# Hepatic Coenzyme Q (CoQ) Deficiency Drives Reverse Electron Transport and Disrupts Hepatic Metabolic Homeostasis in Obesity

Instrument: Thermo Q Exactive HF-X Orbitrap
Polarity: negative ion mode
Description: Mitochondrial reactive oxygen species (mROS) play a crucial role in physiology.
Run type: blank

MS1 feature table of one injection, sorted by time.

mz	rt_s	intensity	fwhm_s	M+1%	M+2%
216.924	91	4.4e4	27	-	-
140.956	91	2.8e4	41	-	-
218.922	91	2.4e4	36	-	-
113.022	91	2.0e4	25	-	-
100.904	91	1.6e4	32	-	-
183.932	91	1.3e4	23	-	-
182.940	93	2.6e4	34	-	-
94.975	93	2.1e4	32	-	-
334.658	93	2.0e4	15	-	-
255.771	93	1.5e4	22	-	-
130.087	93	1.1e4	16	-	-
101.024	93	9.9e3	28	-	-
92.977	94	4.4e4	20	-	-
201.855	94	3.2e4	20	-	-
203.853	94	2.5e4	28	-	-
317.977	94	1.3e4	18	-	-
134.809	94	9.6e3	13	-	-
330.663	95	3.2e4	15	-	-
332.660	95	3.1e4	15	-	-
189.838	95	1.7e4	20	-	-
253.773	95	1.6e4	18	-	-
227.898	95	1.3e4	29	-	-
328.665	95	1.3e4	15	-	-
142.996	97	4.2e4	15	-	-
246.848	97	2.2e4	27	-	-
137.927	97	1.7e4	50	-	-
244.963	97	1.0e4	16	-	-
141.432	97	6.5e3	14	-	-
108.996	98	3.0e4	28	-	-
296.988	98	1.2e4	11	-	-
187.953	99	1.5e4	33	-	-
188.110	99	1.3e4	23	-	-
182.013	99	7.7e3	14	-	-
169.018	99	6.4e3	14	-	-
100.010	99	5.2e3	6	-	-
96.936	101	1.0e4	22	-	-
112.040	102	1.6e4	29	-	-
274.952	102	1.3e4	22	-	-
247.007	102	8.3e3	16	-	-
135.929	104	3.5e4	55	-	-
